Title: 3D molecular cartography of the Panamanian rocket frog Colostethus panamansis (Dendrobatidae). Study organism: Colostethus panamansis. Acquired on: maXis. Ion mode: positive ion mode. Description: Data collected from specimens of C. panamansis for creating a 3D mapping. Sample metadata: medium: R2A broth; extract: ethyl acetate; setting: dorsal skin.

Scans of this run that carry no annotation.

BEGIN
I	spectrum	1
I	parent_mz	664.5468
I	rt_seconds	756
523.5200	100
524.5326	42
439.2392	17
607.4529	17
495.3326	14
496.3266	13
254.2656	11
376.3596	10
551.3707	8
495.2782	8
99.0892	7
383.1727	7
133.0947	7
253.1292	7
95.0922	7
481.2897	7
661.4479	6
661.5511	6
END

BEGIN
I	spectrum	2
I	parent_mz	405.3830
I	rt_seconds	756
405.3836	100
175.0996	11
178.1445	9
143.1010	7
149.0573	6
133.0740	6
153.0162	5
219.1180	5
379.2212	5
289.1616	5
320.2432	5
171.0293	5
223.1067	5
238.1243	5
273.1677	5
402.4241	5
210.8022	4
276.1557	4
END

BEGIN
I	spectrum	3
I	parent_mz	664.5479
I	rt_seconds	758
523.5156	100
495.3135	44
524.5222	41
551.3721	29
496.3096	22
239.2616	16
439.2518	14
311.3233	12
137.1431	10
525.5234	9
211.2236	8
552.3826	8
607.4578	8
440.2462	7
286.2657	7
221.2420	6
380.1649	6
608.4489	6
END

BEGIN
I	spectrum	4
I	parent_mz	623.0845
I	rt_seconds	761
623.0898	100
540.0518	97
478.0359	31
558.0601	28
476.0299	18
394.0036	16
456.0268	14
414.0133	12
416.0125	11
340.3870	9
331.9824	9
541.0630	9
245.9626	8
333.9800	8
458.0261	8
287.9695	7
290.9530	7
396.0101	6
END

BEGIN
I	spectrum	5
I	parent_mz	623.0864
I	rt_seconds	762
623.0865	100
540.0536	87
478.0338	31
476.0322	27
394.0067	25
558.0635	21
456.0269	15
414.0116	13
289.9675	11
541.0563	9
331.9801	9
395.9987	9
416.0068	8
291.9675	8
373.9938	8
458.0281	8
351.9879	6
602.0694	6
END

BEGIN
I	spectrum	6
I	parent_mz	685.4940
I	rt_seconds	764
685.4946	100
341.3875	20
340.3905	13
342.3936	8
164.0204	7
523.5167	6
545.5002	5
552.3796	4
496.3087	4
609.4481	3
665.5352	3
283.2935	3
553.3932	3
655.4718	2
343.4021	2
643.4666	2
683.4044	2
497.3119	2
END

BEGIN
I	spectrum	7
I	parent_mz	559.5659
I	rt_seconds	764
559.5617	100
557.4943	6
515.2952	4
308.3305	4
184.0983	4
543.5054	4
97.0730	3
432.2422	3
221.0906	3
273.0261	3
109.1106	3
355.3046	3
363.2585	3
501.4378	3
218.0940	3
226.0763	3
405.4072	3
111.1217	3
END

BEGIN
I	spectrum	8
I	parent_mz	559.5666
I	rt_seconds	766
559.5639	100
557.5027	6
210.2022	5
109.1127	4
308.3185	3
116.0841	3
137.1469	3
142.0322	3
191.1626	3
249.2104	3
99.0948	3
191.0466	3
429.3407	3
224.1016	3
386.2352	3
355.2142	2
241.1807	2
151.0575	2
END

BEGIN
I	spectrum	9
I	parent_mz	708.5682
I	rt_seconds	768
340.3903	100
341.3947	25
366.4059	19
495.3195	13
349.3827	13
301.0899	12
95.0944	11
366.3754	9
361.0714	9
335.3230	8
357.1045	8
551.3793	8
549.5450	8
706.4155	8
164.0179	7
708.5682	7
552.3983	7
360.0697	7
END

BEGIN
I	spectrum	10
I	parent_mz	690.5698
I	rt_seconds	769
549.5381	100
550.5479	42
687.5015	29
551.5348	14
687.5612	13
239.2581	9
240.2588	9
251.1488	9
376.3439	8
196.1374	8
301.3109	8
647.4136	7
116.0892	7
237.2502	7
254.2738	7
95.0984	6
629.5934	6
214.0276	6
END

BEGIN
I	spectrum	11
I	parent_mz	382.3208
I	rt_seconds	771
340.3896	100
341.3930	33
291.1975	9
336.2577	8
382.3232	5
234.1366	4
236.1467	3
166.0920	3
130.1562	3
END

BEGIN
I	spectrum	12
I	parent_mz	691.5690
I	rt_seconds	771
549.5378	100
550.5413	29
153.1401	9
226.2399	9
280.2920	9
337.2683	8
445.2298	8
425.2879	7
229.1680	7
563.3917	7
358.1994	7
237.2426	7
410.0362	7
515.5885	7
447.4255	6
176.0514	6
197.1720	6
269.2711	6
END

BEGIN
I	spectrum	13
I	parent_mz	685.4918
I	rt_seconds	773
685.4954	100
342.3969	16
523.5180	12
341.3917	12
117.1003	11
340.3910	9
545.5057	8
177.1302	8
286.0445	8
355.1013	7
225.0616	7
303.0372	7
198.0905	6
683.4229	6
359.0517	6
643.4986	6
181.0973	6
127.1542	6
END

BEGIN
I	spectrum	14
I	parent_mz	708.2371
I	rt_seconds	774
708.2335	100
357.0973	61
355.0991	42
358.1024	42
356.1000	36
373.1311	34
223.0832	33
361.0542	29
360.0616	23
374.1295	20
340.3844	20
300.0934	20
431.1240	20
299.0889	20
225.0793	20
432.1281	20
372.1350	19
359.0559	16
END

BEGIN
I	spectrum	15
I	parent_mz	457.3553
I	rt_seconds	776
457.3533	100
399.3487	10
114.0694	10
123.0627	9
455.2827	8
109.0844	8
353.1907	8
356.2157	7
197.1046	7
314.2401	6
237.1240	6
263.0983	6
193.1425	6
239.1081	6
363.1707	6
203.0720	6
260.1120	5
211.2145	5
END

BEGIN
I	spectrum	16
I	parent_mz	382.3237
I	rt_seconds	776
340.3882	100
336.2609	37
341.3896	27
291.1945	23
234.1364	15
292.2039	10
235.1430	8
236.1503	8
225.1785	8
342.3911	6
206.1423	6
279.1974	6
323.1776	5
181.1223	5
280.2013	5
265.1770	4
102.1029	4
115.0596	4
END

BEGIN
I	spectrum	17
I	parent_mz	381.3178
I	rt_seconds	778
340.3870	100
381.3172	92
291.1950	69
336.2569	56
234.1331	40
341.3900	29
206.1362	21
225.1783	16
126.1010	12
180.1188	12
209.1012	11
308.2315	11
279.1956	10
182.1308	10
236.1530	10
194.0964	10
322.2421	8
237.1331	7
END

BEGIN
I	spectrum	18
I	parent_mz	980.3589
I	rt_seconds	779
299.0884	100
355.1014	82
239.1191	59
429.1322	56
359.0626	52
503.1500	39
167.0685	38
225.0627	35
430.1244	32
281.0719	30
240.1213	25
300.0984	24
357.1001	23
285.0319	23
415.0774	20
356.1057	19
295.1314	18
221.1059	14
END

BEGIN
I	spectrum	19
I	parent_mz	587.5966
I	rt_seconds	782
587.5966	100
585.5416	16
585.4894	11
148.0992	10
95.0947	8
586.0919	8
324.1007	8
340.2780	7
300.1333	7
558.0618	7
321.1488	7
135.0113	7
305.1854	7
554.2913	7
195.0780	7
528.3160	7
181.1080	7
127.0145	7
END

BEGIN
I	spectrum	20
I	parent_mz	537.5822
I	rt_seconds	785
282.3029	100
283.3073	12
299.3389	11
281.3204	10
461.3171	5
300.3448	3
END

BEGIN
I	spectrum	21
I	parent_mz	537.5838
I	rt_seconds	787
282.3032	100
283.3064	25
281.3198	19
299.3306	8
300.3332	4
254.2673	4
209.0883	3
135.0933	3
373.1591	3
END

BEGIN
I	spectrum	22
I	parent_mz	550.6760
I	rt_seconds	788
550.6793	100
300.0818	7
211.1090	6
548.5831	6
210.0963	6
322.2957	6
235.2348	6
490.1389	6
123.1147	6
147.1319	6
243.1420	5
259.1202	5
449.3846	5
490.2097	5
235.1438	5
289.0303	5
197.1358	5
291.0613	5
END

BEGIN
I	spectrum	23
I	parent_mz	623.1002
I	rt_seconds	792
623.0918	100
540.0562	75
478.0362	37
456.0140	25
558.0610	24
476.0355	22
331.9854	20
416.0134	19
414.0220	14
351.9907	12
458.0338	10
333.9850	10
541.0579	10
414.9993	10
247.9577	9
621.5866	9
417.0004	8
289.9597	8
END

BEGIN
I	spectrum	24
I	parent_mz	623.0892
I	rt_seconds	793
540.0567	100
623.0876	92
478.0292	34
416.0101	28
331.9814	21
394.0102	14
290.9492	13
476.0565	13
621.4677	13
269.9597	12
558.0907	11
414.0013	11
456.0527	10
476.0173	9
456.0221	9
373.9833	9
541.0528	9
245.9605	8
END

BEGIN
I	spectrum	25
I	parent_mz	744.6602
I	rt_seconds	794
197.0987	100
161.1461	19
149.1495	18
237.1298	16
181.1071	14
235.1187	14
163.1669	11
175.1712	11
137.0733	11
145.1131	11
191.0923	9
305.0121	8
195.1122	8
276.1619	8
231.1142	8
95.0900	8
231.2364	8
194.1247	8
END

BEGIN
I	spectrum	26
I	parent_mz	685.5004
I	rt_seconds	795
685.4987	100
497.3149	3
683.4999	2
609.4650	2
552.3865	2
665.5309	2
523.5240	2
179.1171	2
553.4009	2
643.4875	2
148.1070	2
165.0190	2
683.3645	2
682.3389	2
299.0880	2
475.4388	2
193.0952	2
211.2267	2
END

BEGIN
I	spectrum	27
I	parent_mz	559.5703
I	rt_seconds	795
559.5660	100
557.4541	14
224.2249	14
226.1842	7
285.1473	7
404.2356	7
267.1622	7
319.1549	7
176.0746	6
166.0288	6
505.4495	6
400.1776	6
237.1421	6
540.4531	6
289.1945	5
247.0877	5
405.4019	5
437.2248	5
END

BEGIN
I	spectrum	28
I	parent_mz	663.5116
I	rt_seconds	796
495.3078	100
551.3770	55
607.4432	40
439.2434	34
663.5190	27
496.3186	26
497.3215	20
608.4542	18
552.3759	17
440.2438	15
523.5095	14
661.5533	11
383.1813	11
384.1713	7
325.1591	7
382.1607	6
173.1031	6
279.1731	6
END

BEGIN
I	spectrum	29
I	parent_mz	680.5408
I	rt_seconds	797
551.3783	100
495.3133	84
607.4454	62
663.5140	43
552.3882	32
608.4479	30
496.3150	26
439.2473	24
664.5190	17
609.4521	10
553.3942	9
497.3275	6
440.2468	6
665.5143	6
383.1753	4
END

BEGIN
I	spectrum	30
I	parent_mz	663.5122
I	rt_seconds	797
495.3116	100
551.3775	54
439.2473	31
607.4417	30
496.3143	28
552.3821	21
608.4393	17
440.2537	13
383.1666	9
661.5626	8
661.5159	5
175.1521	5
523.5249	5
441.2354	4
553.3816	4
327.1148	4
384.1827	4
497.3214	4
END
